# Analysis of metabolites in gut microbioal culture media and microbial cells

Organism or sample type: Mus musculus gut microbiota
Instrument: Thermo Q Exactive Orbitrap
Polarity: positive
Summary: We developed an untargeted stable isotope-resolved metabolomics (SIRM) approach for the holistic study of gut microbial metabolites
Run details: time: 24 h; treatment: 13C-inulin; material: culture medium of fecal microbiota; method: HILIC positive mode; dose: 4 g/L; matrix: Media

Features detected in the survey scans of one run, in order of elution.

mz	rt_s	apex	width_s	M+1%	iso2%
193.0099	616	7.9e5	14	-	-
120.0114	616	7.2e5	11	-	-
93.1212	616	6.8e5	46	-	-
196.0095	618	2.2e6	13	-	-
216.0977	618	1.9e6	11	9	-
546.2392	618	9.2e5	16	33	-
122.0272	618	6.4e5	16	-	-
144.0113	619	5.4e6	6	4	5
288.1757	619	2.3e6	11	-	-
242.1243	619	1.9e6	13	10	-
106.0866	619	1.8e6	14	-	-
177.9990	619	1.1e6	14	-	-
292.1320	621	2.4e6	20	10	-
214.1070	621	1.2e6	13	14	-
145.0191	621	7.7e5	20	-	-
577.2450	621	6.4e5	14	-	-
126.0009	622	6.1e6	10	6	4
176.0011	622	2.0e6	9	-	-
190.0167	622	1.4e6	10	-	-
245.0765	622	9.4e5	14	-	-
160.0062	622	9.1e5	10	-	-
172.0061	622	7.4e5	10	-	-
334.1447	622	6.5e5	11	-	-
215.0659	624	8.4e5	13	-	-
262.1029	625	1.9e6	16	11	-
139.0979	625	8.7e5	11	-	-
117.0548	625	6.7e5	13	-	-
188.0010	626	3.9e6	34	7	5
116.0708	626	2.2e6	16	6	-
76.0949	626	1.4e6	59	-	-
232.1289	626	1.0e6	16	-	-
321.1494	626	8.5e5	11	-	-
469.2314	626	7.4e5	10	-	-
207.1248	628	2.3e6	10	-	-
261.1553	628	1.2e6	13	15	-
204.1172	628	8.9e5	10	-	-
205.1181	629	4.3e6	10	14	-
239.1023	629	1.1e6	10	-	-
169.9905	629	9.8e5	34	-	-
208.1282	629	9.3e5	10	-	-
172.0715	629	6.6e5	13	-	-
178.0167	631	6.3e6	19	5	4
180.0865	631	5.6e6	11	7	3
284.0364	631	1.2e6	11	-	-
376.1455	631	1.0e6	17	14	-
233.1493	631	7.0e5	13	-	-
218.1496	631	6.4e5	23	-	-
449.1688	632	1.2e6	11	22	-
289.1137	632	1.0e6	13	16	-
101.0601	634	2.5e6	6	-	-
235.1187	634	1.1e6	9	-	-
226.0200	635	7.0e5	16	-	-
132.0114	636	4.6e6	20	-	-
390.1975	636	4.0e6	14	15	3
316.0617	636	3.0e6	13	6	10
414.0449	636	7.8e5	13	-	-
393.9569	636	6.8e5	17	-	-
244.1401	638	2.1e6	14	12	-
313.0516	638	7.7e5	14	18	-
195.6027	638	6.9e5	14	-	-
435.1535	639	4.7e6	10	18	4
285.0922	639	2.3e6	11	-	-
373.1712	639	1.2e6	11	18	-
272.1348	641	6.1e6	13	11	-
372.1870	641	1.7e6	13	17	-
143.1179	641	7.5e5	24	-	-
101.0601	642	1.7e6	6	-	-
88.1126	642	1.3e6	33	-	-
315.1657	644	1.7e6	14	14	-
208.0273	644	7.9e5	16	-	-
235.0380	644	7.9e5	19	-	-
168.0290	644	6.8e5	92	-	-
241.1542	644	6.5e5	33	-	-
242.0768	645	1.8e6	11	9	-
324.1550	645	7.1e5	14	15	-
203.1389	645	6.6e5	16	-	-
89.0425	646	6.1e6	9	-	-
207.1107	646	1.1e6	13	23	-
392.1115	648	1.7e6	13	15	-
413.2135	648	7.0e5	13	23	-
241.1292	649	1.9e6	11	11	-
301.1502	649	1.5e6	13	-	-
401.1772	649	1.2e6	13	18	-
300.1946	651	6.8e5	64	-	-
258.1445	654	5.9e6	10	12	1
345.1762	655	3.0e6	13	12	-
422.1219	655	1.4e6	14	19	-
343.1717	658	4.3e6	13	14	-
149.1469	658	1.3e6	6	-	-
279.6856	658	9.3e5	30	-	-
374.1186	658	8.7e5	11	16	-
91.0382	659	7.5e5	26	-	-
150.1501	661	1.6e6	6	-	-
487.2136	662	4.8e6	11	19	4
362.1549	662	1.3e6	11	22	-
191.0660	662	1.2e6	11	12	-
435.1534	662	7.7e5	14	23	-
655.2746	662	7.0e5	13	40	19
148.1373	662	6.8e5	13	-	-
149.1468	664	6.2e6	7	-	-
152.1568	664	3.7e6	7	-	-
218.1244	664	8.4e5	11	-	-
244.1287	665	4.2e6	13	10	-
122.0271	665	1.0e6	14	-	-
90.0458	665	7.6e5	26	-	-
120.0115	666	2.6e6	14	-	-
219.0100	666	1.3e6	14	-	-
437.1691	666	1.2e6	11	17	-
276.1553	666	1.1e6	21	13	-
331.1605	666	9.9e5	14	14	-
262.1392	666	7.2e5	26	15	-
323.0029	666	6.5e5	11	-	-
329.1560	668	2.2e6	13	12	-
392.1112	668	1.5e6	11	18	-
147.1328	668	1.1e6	19	-	-
228.1703	668	8.9e5	36	-	-
228.0611	668	8.5e5	11	-	-
495.1379	668	8.2e5	13	24	-
335.0899	668	6.9e5	10	-	-
129.1104	669	4.9e6	9	-	-
138.0913	669	1.8e6	110	-	-
105.0372	669	1.5e6	20	-	-
270.1189	669	1.5e6	13	36	-
393.9567	669	1.2e6	21	-	-
271.1223	669	1.1e6	14	26	-
349.2112	669	1.1e6	13	-	-
122.0635	671	3.3e6	24	6	6
147.1461	671	1.7e6	19	-	-
104.1073	671	1.1e6	20	-	-
148.1495	671	7.3e5	26	-	-
123.0918	672	8.5e5	77	-	-
145.1386	672	6.4e5	19	-	-
286.1503	674	4.8e6	13	13	-
148.1373	674	2.1e6	11	-	-
290.1451	675	1.0e6	11	-	-
148.1483	675	7.0e5	21	-	-
89.0424	676	5.7e6	10	-	-
135.1304	676	1.6e6	21	-	-
432.0010	676	1.5e6	13	14	23
448.9623	676	6.5e5	11	-	-
129.1103	678	5.7e6	17	-	-
319.1604	678	4.2e6	11	19	-
359.1663	678	1.4e6	13	18	-
134.1270	679	4.0e6	24	-	-
149.1406	679	1.1e6	24	-	-
116.0982	679	6.3e5	29	-	-
301.1499	681	1.1e6	13	15	-
147.0918	681	7.2e5	17	-	-
231.1811	682	1.2e6	21	-	-
89.1078	684	4.8e6	19	-	-
133.1243	684	2.6e6	29	-	-
233.1878	684	2.1e6	21	14	9
147.1463	684	1.6e6	10	-	-
219.1335	684	1.4e6	13	12	-
399.0340	684	1.0e6	13	-	-
146.1309	684	7.8e5	10	-	-
272.1347	685	6.5e6	11	11	2
300.1944	685	7.7e5	24	-	-
272.1963	688	1.1e6	21	-	-
101.0601	688	7.5e5	6	-	-
113.1075	689	1.5e6	83	-	-
75.1005	689	1.1e6	106	-	-
135.0916	689	8.2e5	39	13	-
376.9955	692	2.1e6	13	10	17
277.1501	692	1.8e6	11	11	-
309.1649	692	8.1e5	14	-	-
369.1508	692	7.9e5	11	17	-
338.1000	694	6.9e5	10	-	-
340.1067	694	6.6e5	10	-	-
331.1604	695	2.0e6	11	15	-
395.9723	695	1.4e6	26	-	-
344.0564	695	1.4e6	11	19	11
343.0531	695	1.2e6	11	-	-
270.1918	695	1.0e6	47	-	-
400.0292	696	5.9e6	13	12	12
101.0601	696	8.1e5	7	-	-
361.9846	698	6.1e6	13	11	17
89.1078	701	6.2e6	21	-	-
147.1128	701	2.3e6	17	7	-
391.1450	701	1.1e6	26	17	-
329.1560	704	2.1e6	11	12	-
100.0760	704	1.7e6	23	-	-
409.1741	704	1.1e6	11	14	-
89.1078	705	6.1e6	9	-	-
209.1282	705	1.8e6	26	11	-
308.6554	705	1.1e6	13	34	-
546.2215	705	8.6e5	9	28	-
437.2418	705	8.1e5	29	26	-
153.1021	706	1.9e6	27	-	-
377.1294	708	1.4e6	13	19	-
113.1075	708	1.3e6	24	-	-
208.1541	708	7.2e5	19	12	-
200.1028	708	7.0e5	14	21	-
161.1282	709	4.1e6	9	-	-
102.1280	709	2.6e6	23	-	-
416.9903	709	2.0e6	13	15	21
487.2135	709	1.6e6	13	19	7
242.1607	709	1.2e6	21	12	-
519.2034	709	1.1e6	13	21	-
233.1240	709	7.8e5	16	14	-
